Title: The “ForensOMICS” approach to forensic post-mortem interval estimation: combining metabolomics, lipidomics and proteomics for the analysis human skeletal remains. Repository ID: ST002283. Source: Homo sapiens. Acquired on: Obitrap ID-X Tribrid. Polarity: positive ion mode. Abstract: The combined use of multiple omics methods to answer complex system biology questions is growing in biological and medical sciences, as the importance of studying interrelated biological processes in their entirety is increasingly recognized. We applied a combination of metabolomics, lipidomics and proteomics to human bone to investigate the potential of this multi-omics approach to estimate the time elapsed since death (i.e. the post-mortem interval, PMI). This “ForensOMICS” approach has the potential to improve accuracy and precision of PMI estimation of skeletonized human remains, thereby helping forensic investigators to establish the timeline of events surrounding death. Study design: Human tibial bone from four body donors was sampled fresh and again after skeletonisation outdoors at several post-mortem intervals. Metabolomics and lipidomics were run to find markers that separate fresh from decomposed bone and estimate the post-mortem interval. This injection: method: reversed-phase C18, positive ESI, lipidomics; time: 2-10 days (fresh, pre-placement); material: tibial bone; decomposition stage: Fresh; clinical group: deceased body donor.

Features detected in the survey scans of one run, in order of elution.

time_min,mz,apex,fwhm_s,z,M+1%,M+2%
11.42,624.9570,8.0e5,11,-,-,-
11.43,568.7350,1.3e6,25,-,-,-
11.44,745.6318,2.2e6,5,1,49,-
11.44,896.7911,1.9e6,3,1,44,-
11.44,808.7371,1.0e6,3,1,59,-
11.44,924.8219,8.0e5,5,-,-,-
11.44,989.6771,8.0e5,6,-,-,-
11.44,787.6212,7.7e5,5,-,-,-
11.48,953.6488,7.7e5,3,2,64,-
11.49,924.7746,2.5e6,20,-,-,-
11.49,680.8069,9.4e5,5,-,-,-
11.49,900.7613,6.5e5,3,-,-,-
11.50,888.6124,8.6e5,5,-,-,-
11.52,757.0357,1.3e6,6,-,-,-
11.52,907.5629,6.4e5,5,-,-,-
11.53,860.7686,8.9e5,9,-,-,-
11.58,901.7960,8.2e5,9,-,-,-
11.58,968.6673,7.9e5,8,-,-,-
11.58,673.4947,6.8e5,4,-,-,-
11.58,695.4819,6.5e5,12,-,-,-
11.59,563.7376,1.2e6,8,-,-,-
11.59,627.4362,9.7e5,6,-,-,-
11.62,533.7182,2.2e6,22,-,-,-
11.62,519.0430,1.8e6,4,-,-,-
11.62,804.7802,9.2e5,4,1,77,-
11.63,929.7412,8.4e5,11,1,63,-
11.64,926.8019,1.7e6,11,1,36,-
11.64,594.9469,9.0e5,3,-,-,-
11.64,577.3669,7.1e5,25,-,-,-
11.64,891.6830,7.1e5,8,1,57,-
11.65,519.3774,1.3e6,24,-,-,-
11.68,901.7247,2.6e6,7,1,54,24
11.68,920.7698,8.0e5,5,1,77,-
11.68,611.0535,6.4e5,10,-,-,-
11.70,524.7091,1.1e6,19,-,-,-
11.70,785.6625,1.1e6,5,1,65,-
11.71,811.6781,2.2e6,7,1,50,18
11.71,583.4103,1.1e6,27,-,-,-
11.72,754.6915,1.2e6,6,1,50,-
11.72,567.3619,9.9e5,14,-,-,-
11.72,930.8107,8.2e5,10,-,-,-
11.76,837.6935,1.7e6,8,1,68,-
11.77,950.8020,2.7e6,11,1,55,-
11.77,940.7956,2.4e6,6,1,69,29
11.77,891.7036,2.4e6,5,1,50,16
11.77,952.8149,2.3e6,6,1,56,27
11.77,592.4197,2.2e6,25,-,-,-
11.77,534.0528,2.0e6,18,-,-,-
11.77,978.8321,1.2e6,6,1,76,-
11.77,917.7183,1.1e6,6,1,91,-
11.78,577.7443,2.3e6,24,3,112,-
11.78,505.8917,2.0e6,57,-,-,-
11.78,700.6273,1.7e6,13,1,64,-
11.78,636.7805,1.6e6,48,3,57,-
11.78,539.0498,1.4e6,14,3,86,-
11.78,568.4005,1.3e6,23,-,-,-
11.78,597.7512,1.3e6,8,3,81,-
11.78,593.0885,1.2e6,19,-,-,-
11.78,524.3748,1.2e6,17,-,-,-
11.78,863.7094,1.1e6,7,1,69,-
11.78,612.4268,1.0e6,23,3,102,-
11.78,581.7028,9.5e5,10,-,-,-
11.78,642.1119,9.1e5,11,-,-,-
11.78,705.5828,8.4e5,10,1,63,-
11.78,602.9441,7.8e5,11,-,-,-
11.78,504.3677,7.6e5,11,-,-,-
11.78,621.8949,7.5e5,3,-,-,-
11.78,583.7447,7.4e5,24,-,-,-
11.78,519.7117,7.2e5,14,3,59,-
11.79,651.1214,1.2e6,16,-,-,-
11.79,887.7898,1.0e6,5,-,-,-
11.79,665.7970,9.0e5,24,-,-,-
11.79,651.7903,7.1e5,11,-,-,-
11.79,955.7564,6.4e5,11,1,70,-
11.79,563.4032,2.7e6,25,-,-,-
11.79,483.3771,2.1e6,14,-,-,-
11.79,728.6586,1.6e6,10,1,45,-
11.79,554.0594,1.4e6,8,-,-,-
11.79,536.4036,1.0e6,18,-,-,-
11.79,508.6603,9.9e5,13,-,-,-
11.79,509.6993,9.0e5,21,-,-,-
11.79,478.9755,6.7e5,48,3,75,-
11.79,611.3881,6.6e5,57,-,-,-
11.79,683.5004,6.4e5,26,-,-,-
11.81,491.3747,1.8e6,25,-,-,-
11.81,636.4464,1.2e6,21,-,-,-
11.81,666.1314,1.2e6,13,-,-,-
11.81,552.3522,9.7e5,18,-,-,-
11.81,538.0112,9.1e5,17,-,-,-
11.82,548.7281,2.1e6,25,-,-,-
11.82,622.1048,1.7e6,14,-,-,-
11.82,884.7696,1.5e6,7,1,77,-
11.86,514.3910,7.4e5,6,-,-,-
11.87,892.7952,3.1e6,2,1,45,-
11.87,918.8107,3.0e6,2,1,57,-
11.87,818.7228,2.4e6,3,-,-,-
11.87,890.7800,2.3e6,2,1,64,-
11.87,792.7076,2.1e6,3,1,68,-
11.87,708.5118,1.2e6,3,-,-,-
11.87,766.6922,1.1e6,4,-,-,-
11.87,906.7745,9.4e5,3,-,-,-
11.89,569.0695,8.0e5,17,-,-,-
11.89,938.7799,7.7e5,14,1,65,-
11.91,903.1294,7.9e5,6,-,-,-
11.92,801.0627,1.0e6,3,-,-,-
11.93,920.8270,3.3e6,6,1,65,26
11.93,1168.8495,3.0e6,8,-,-,-
11.93,865.5958,1.8e6,10,-,-,-
11.93,894.8105,1.1e6,8,1,86,-
11.93,549.4876,1.1e6,5,-,-,-
11.93,863.7876,1.1e6,7,-,-,-
11.93,836.7685,1.0e6,5,1,56,-
11.93,1082.8039,8.6e5,6,-,-,-
11.93,989.6772,8.0e5,9,-,-,-
11.94,1185.8479,1.4e6,12,1,43,-
11.94,521.4571,1.1e6,4,-,-,-
11.94,797.9990,1.0e6,6,2,63,-
11.94,841.5236,1.0e6,7,2,88,-
11.94,522.4601,7.5e5,4,-,-,-
11.94,842.6703,6.8e5,5,-,-,-
11.95,773.6630,8.8e5,4,-,-,-
11.96,893.6815,1.0e6,6,1,61,-
11.96,948.8577,9.0e5,14,-,-,-
11.97,841.6678,7.2e5,7,-,-,-
11.98,888.7996,1.6e6,5,-,-,-
11.98,910.1240,1.5e6,8,-,-,-
11.98,575.5039,1.2e6,8,1,32,-
11.98,847.6615,1.1e6,6,-,-,-
11.98,547.4725,1.0e6,6,-,-,-
11.98,867.6828,9.4e5,9,-,-,-
11.98,820.0122,9.2e5,8,-,-,-
11.98,688.4357,7.9e5,5,-,-,-
11.98,666.4226,7.2e5,7,-,-,-
11.98,1011.6898,7.0e5,4,2,89,-
11.98,953.6485,6.6e5,8,1,78,-
11.99,797.4978,1.2e6,13,-,-,-
11.99,599.3801,1.0e6,5,2,45,-
12.00,564.3594,9.4e5,8,-,-,-
12.01,902.6279,1.6e6,9,-,-,-
12.02,680.8063,9.1e5,5,-,-,-
12.03,919.7001,9.6e5,11,-,-,-
12.06,893.6984,9.2e5,8,-,-,-
12.08,914.8154,1.5e6,8,-,-,-
12.09,782.7234,1.7e6,10,-,-,-
12.10,581.7033,9.3e5,12,-,-,-
12.11,922.7852,2.2e6,4,1,93,-
12.11,932.8278,1.5e6,6,1,68,-
12.11,940.8317,9.9e5,4,1,51,-
12.11,960.8563,7.9e5,5,1,61,-
12.11,894.7023,7.6e5,7,-,-,-
12.11,695.1481,7.0e5,4,-,-,-
12.11,478.9757,6.4e5,9,-,-,-
12.14,958.8428,8.2e5,11,1,57,-
12.15,597.7516,1.3e6,13,-,-,-
12.15,519.0429,1.6e6,14,3,88,-
12.15,514.3913,6.8e5,4,-,-,-
12.16,1081.8007,3.2e6,5,-,-,-
12.16,916.7944,3.1e6,4,1,60,-
12.16,1169.8535,3.1e6,2,-,-,-
12.16,1096.7928,3.0e6,2,1,64,19
12.16,684.5623,2.6e6,5,-,-,-
12.16,688.5207,2.4e6,3,1,23,-
12.16,527.4351,2.2e6,3,-,-,-
12.16,640.5360,1.8e6,3,-,-,-
12.16,550.4194,1.7e6,19,-,-,-
12.16,920.8241,1.7e6,4,-,-,-
12.16,615.4870,1.7e6,6,-,-,-
12.16,583.0759,1.6e6,10,-,-,-
12.16,659.5128,1.6e6,2,-,-,-
12.16,1141.8218,1.5e6,5,1,32,-
12.16,513.4194,1.3e6,2,-,-,-
12.16,950.7256,1.2e6,2,-,-,-
12.16,552.3523,1.1e6,8,-,-,-
12.16,1054.7721,1.0e6,3,-,-,-
12.16,703.5387,1.0e6,4,-,-,-
12.16,672.5259,9.9e5,8,-,-,-
12.16,1038.7775,9.9e5,3,-,-,-
12.16,645.4972,9.6e5,4,-,-,-
12.16,552.4842,9.4e5,3,-,-,-
12.16,493.6511,9.2e5,10,-,-,-
12.16,747.5634,8.5e5,4,-,-,-
12.16,989.6778,7.5e5,2,-,-,-
12.16,541.4511,7.5e5,4,-,-,-
12.16,732.4621,7.3e5,6,-,-,-
12.16,944.8286,7.1e5,5,-,-,-
12.16,585.4765,6.8e5,6,-,-,-
12.16,656.4538,6.5e5,4,-,-,-
12.16,915.7809,6.5e5,7,-,-,-
12.17,582.0378,8.5e5,5,3,74,-
12.18,813.6943,1.8e6,5,1,67,24
12.18,783.7267,8.1e5,6,-,-,-
12.19,596.7126,7.2e5,7,-,-,-
12.20,622.1050,1.5e6,20,-,-,-
12.22,534.3876,9.4e5,19,-,-,-
12.25,509.6993,8.6e5,17,3,87,-
12.25,611.0537,7.0e5,12,-,-,-
12.26,914.8164,3.2e6,4,1,62,25
12.26,548.3938,2.2e6,21,-,-,-
12.26,891.7402,1.8e6,6,1,63,-
12.26,890.8078,1.6e6,8,-,-,-
12.26,952.8303,2.1e6,7,1,87,-
12.26,651.4560,1.6e6,7,-,-,-
12.26,568.7352,1.4e6,20,-,-,-
12.26,607.7639,1.1e6,13,-,-,-
12.26,950.8148,1.1e6,7,1,79,-
12.26,567.0275,1.1e6,7,-,-,-
12.26,612.7613,9.8e5,5,-,-,-
12.26,637.1152,9.2e5,5,-,-,-
12.26,708.5115,8.9e5,9,-,-,-
12.26,867.7314,8.8e5,7,-,-,-
12.27,534.0528,1.9e6,20,-,-,-
12.28,554.3933,9.4e5,8,-,-,-
12.29,929.7559,1.8e6,6,1,54,26
12.30,598.4200,6.9e5,12,-,-,-
12.31,513.3876,3.6e6,19,2,57,-
12.31,584.4735,3.5e6,2,1,30,-
12.31,732.5473,3.5e6,2,-,-,-
12.31,594.4455,3.4e6,18,-,-,-
12.31,432.2811,3.3e6,2,-,-,-
12.31,628.4997,3.3e6,2,-,-,-
12.31,476.3072,3.2e6,2,1,24,-
12.31,727.0257,3.2e6,5,-,-,-
12.31,656.5312,2.9e6,2,1,40,-
12.31,924.1396,2.8e6,2,2,66,-
12.31,496.4216,2.8e6,2,-,-,-
12.31,612.5050,2.8e6,2,-,-,-
12.31,563.0689,2.7e6,20,3,85,-
12.31,388.2552,2.7e6,2,-,-,-
12.31,520.3332,2.6e6,2,1,25,-
12.31,672.5263,2.6e6,2,-,-,-
12.31,834.6147,2.6e6,2,-,-,-
12.31,596.5103,2.6e6,2,-,-,-
12.31,822.5737,2.6e6,2,-,-,-
12.31,749.0383,2.5e6,6,-,-,-
12.31,592.4198,2.5e6,19,-,-,-
12.31,491.3748,2.4e6,19,-,-,-
12.31,902.6286,2.4e6,2,-,-,-
12.31,377.3272,2.4e6,2,-,-,-
12.31,705.0124,2.4e6,5,-,-,-
12.31,548.7282,2.3e6,20,-,-,-
12.31,394.3535,2.3e6,2,-,-,-
12.31,533.7183,2.2e6,18,-,-,-
12.31,815.0779,2.2e6,3,-,-,-
12.31,945.6517,2.2e6,2,2,114,-
12.31,776.5732,2.2e6,3,-,-,-
12.31,483.3772,2.1e6,18,2,56,-
12.31,577.7444,2.1e6,19,-,-,-
12.31,553.7254,2.0e6,14,3,55,-
12.31,628.4636,2.0e6,2,1,43,-
12.31,452.3954,2.0e6,3,-,-,-
12.31,793.0645,2.0e6,5,-,-,-
12.31,716.5523,1.9e6,3,-,-,-
12.31,607.0954,1.9e6,22,3,129,-
12.31,887.6091,1.9e6,3,-,-,-
12.31,851.7097,1.9e6,3,-,-,-
12.31,968.1665,1.8e6,2,-,-,-
12.31,539.0499,1.8e6,18,3,65,-
12.31,663.4546,1.7e6,3,-,-,-
12.31,540.4107,1.7e6,2,-,-,-
12.31,910.1245,1.7e6,2,2,56,-
12.31,568.4785,1.6e6,2,-,-,-
12.31,672.4900,1.6e6,3,1,59,-
12.31,564.3591,1.5e6,2,-,-,-
12.31,552.4836,1.5e6,2,-,-,-
12.31,537.6768,1.5e6,7,-,-,-
12.31,622.4399,1.5e6,6,-,-,-
12.31,363.3112,1.4e6,2,-,-,-
12.31,664.4596,1.4e6,2,-,-,-
12.31,583.4100,1.4e6,4,-,-,-
12.31,766.6546,1.4e6,5,-,-,-
12.31,496.3851,1.4e6,3,-,-,-
12.31,469.3615,1.3e6,10,2,54,-
12.31,859.1034,1.3e6,2,-,-,-
12.31,524.4528,1.2e6,3,-,-,-
12.31,524.7091,1.2e6,14,-,-,-
12.31,584.4372,1.2e6,2,1,52,-
12.31,989.6779,1.1e6,2,2,99,-
12.31,931.6356,1.1e6,4,-,-,-
12.31,452.3593,1.1e6,3,-,-,-
12.31,508.4576,1.1e6,2,-,-,-
12.31,508.3262,1.0e6,20,3,71,-
12.31,954.1508,1.0e6,3,-,-,-
12.31,716.5167,1.0e6,2,-,-,-
12.31,480.4266,9.9e5,3,-,-,-
12.31,624.9574,9.8e5,12,-,-,-
12.31,380.3382,9.5e5,2,-,-,-
12.31,665.7971,9.4e5,19,-,-,-
12.31,567.3619,9.4e5,9,-,-,-
12.31,552.6869,9.3e5,9,-,-,-
12.31,727.5273,9.2e5,2,-,-,-
12.31,627.1023,9.0e5,9,-,-,-
12.31,523.3361,9.0e5,19,-,-,-
12.31,651.7903,8.8e5,2,-,-,-
12.31,695.4813,8.5e5,6,-,-,-
12.31,717.5209,8.5e5,3,-,-,-
12.31,408.3693,8.1e5,4,-,-,-
12.31,968.6666,7.5e5,3,-,-,-
12.31,749.5401,7.4e5,7,-,-,-
12.31,466.4108,7.3e5,4,-,-,-
12.31,661.4878,7.1e5,12,-,-,-
12.31,641.7777,7.1e5,15,3,80,-
12.31,419.3165,6.6e5,24,-,-,-
12.31,976.1639,6.6e5,7,-,-,-
12.31,608.3854,6.6e5,18,-,-,-
12.31,681.1414,6.4e5,8,-,-,-
12.33,903.7402,2.2e6,5,1,74,-
12.35,592.7544,2.3e6,23,-,-,-
12.35,568.4006,1.3e6,14,-,-,-
12.35,578.7482,7.2e5,4,-,-,-
12.35,464.2998,6.5e5,2,-,-,-
12.37,895.7126,8.7e5,3,1,70,-
12.37,504.3679,7.5e5,10,3,118,-
12.37,869.6983,6.8e5,6,-,-,-
12.40,932.1361,8.1e5,4,-,-,-
12.41,577.5188,1.2e6,9,-,-,-
12.41,826.7684,1.1e6,6,-,-,-
12.41,921.7088,1.0e6,7,1,77,-
12.43,575.5037,1.6e6,8,1,49,-
12.43,879.8095,1.6e6,9,-,-,-
12.43,549.4884,1.5e6,5,1,46,-
12.43,855.7975,1.0e6,6,-,-,-
12.43,891.8180,9.3e5,6,-,-,-
12.43,856.7350,8.3e5,6,-,-,-
12.43,1034.2059,7.4e5,3,-,-,-
12.43,841.8273,1.2e6,6,-,-,-
12.45,512.4160,3.6e6,3,-,-,-
12.45,1184.8433,2.6e6,7,1,69,24
12.45,1141.8215,2.2e6,2,-,-,-
12.45,571.4605,2.1e6,2,-,-,-
12.45,424.3641,2.0e6,5,-,-,-
12.45,615.4869,1.8e6,2,-,-,-
12.45,731.4587,1.8e6,3,2,77,-
12.45,709.9475,1.8e6,6,-,-,-
12.45,967.6650,1.8e6,4,2,103,-
12.45,527.4349,1.8e6,7,-,-,-
12.45,377.3269,1.7e6,3,-,-,-
12.45,483.4091,1.7e6,4,-,-,-
12.45,797.4989,1.7e6,7,2,70,-
12.45,643.4063,1.5e6,14,-,-,-
12.45,819.5120,1.5e6,7,2,74,-
12.45,597.7513,1.1e6,5,-,-,-
12.45,646.9705,1.1e6,5,-,-,-
12.45,910.1243,1.1e6,12,2,85,-
12.45,439.3829,1.0e6,3,-,-,-
12.45,469.3938,1.0e6,4,-,-,-
12.45,540.4112,1.0e6,6,-,-,-
12.45,863.5359,9.3e5,14,-,-,-
12.45,888.6134,8.1e5,7,-,-,-
12.45,601.4699,7.2e5,3,-,-,-
12.45,885.5495,6.8e5,2,-,-,-
12.45,552.4831,6.4e5,7,-,-,-
12.46,753.4712,1.6e6,9,-,-,-
12.46,793.0650,1.5e6,7,-,-,-
12.47,946.6550,9.7e5,8,-,-,-
12.47,953.6472,8.2e5,11,-,-,-
12.47,603.5343,6.6e5,6,-,-,-
12.48,881.7470,2.8e6,10,-,-,-
12.49,601.5194,8.3e5,8,-,-,-
12.49,915.8149,7.6e5,4,-,-,-
12.50,841.5224,1.1e6,9,-,-,-
12.50,947.7275,1.0e6,9,-,-,-
12.50,867.5225,9.8e5,5,-,-,-
12.50,882.1397,9.2e5,8,-,-,-
12.50,942.8487,8.9e5,8,-,-,-
12.50,882.7514,8.2e5,10,-,-,-
12.51,599.8808,7.6e5,2,-,-,-
12.51,932.1360,6.8e5,7,-,-,-
12.51,628.4993,6.6e5,10,-,-,-
12.52,946.1533,1.6e6,7,-,-,-
12.52,859.1035,8.3e5,11,-,-,-
12.52,779.0483,8.3e5,3,-,-,-
12.52,689.5232,6.8e5,6,-,-,-
12.53,895.7137,9.1e5,10,1,61,-
12.54,666.4666,7.1e5,21,-,-,-
12.56,483.8788,1.4e6,12,-,-,-
12.56,898.7851,1.0e6,3,-,-,-
12.56,504.7023,9.9e5,5,-,-,-
12.56,665.7972,9.3e5,20,-,-,-
12.56,766.6540,8.8e5,3,-,-,-
12.56,572.9338,8.2e5,8,-,-,-
12.56,864.0379,8.0e5,13,-,-,-
12.56,645.4971,7.7e5,5,-,-,-
12.56,793.5660,7.6e5,3,-,-,-
12.56,461.3643,7.6e5,8,-,-,-
12.56,724.8323,7.5e5,4,-,-,-
12.56,976.1641,6.8e5,4,-,-,-
12.57,820.7383,3.4e6,3,-,-,-
12.57,927.8189,3.4e6,13,-,-,-
12.57,535.9022,2.7e6,20,-,-,-
12.57,866.0980,2.3e6,3,-,-,-
12.57,923.6377,2.3e6,9,-,-,-
12.57,578.0786,2.2e6,21,-,-,-
12.57,563.4033,2.2e6,21,-,-,-
12.57,872.7691,2.1e6,4,1,74,-
12.57,709.4453,1.9e6,6,1,39,-
12.57,568.7349,1.8e6,4,-,-,-
12.57,810.7540,1.7e6,5,1,49,-
12.57,534.0527,1.6e6,20,-,-,-
12.57,540.4471,1.2e6,4,-,-,-
12.57,837.0908,1.2e6,11,-,-,-
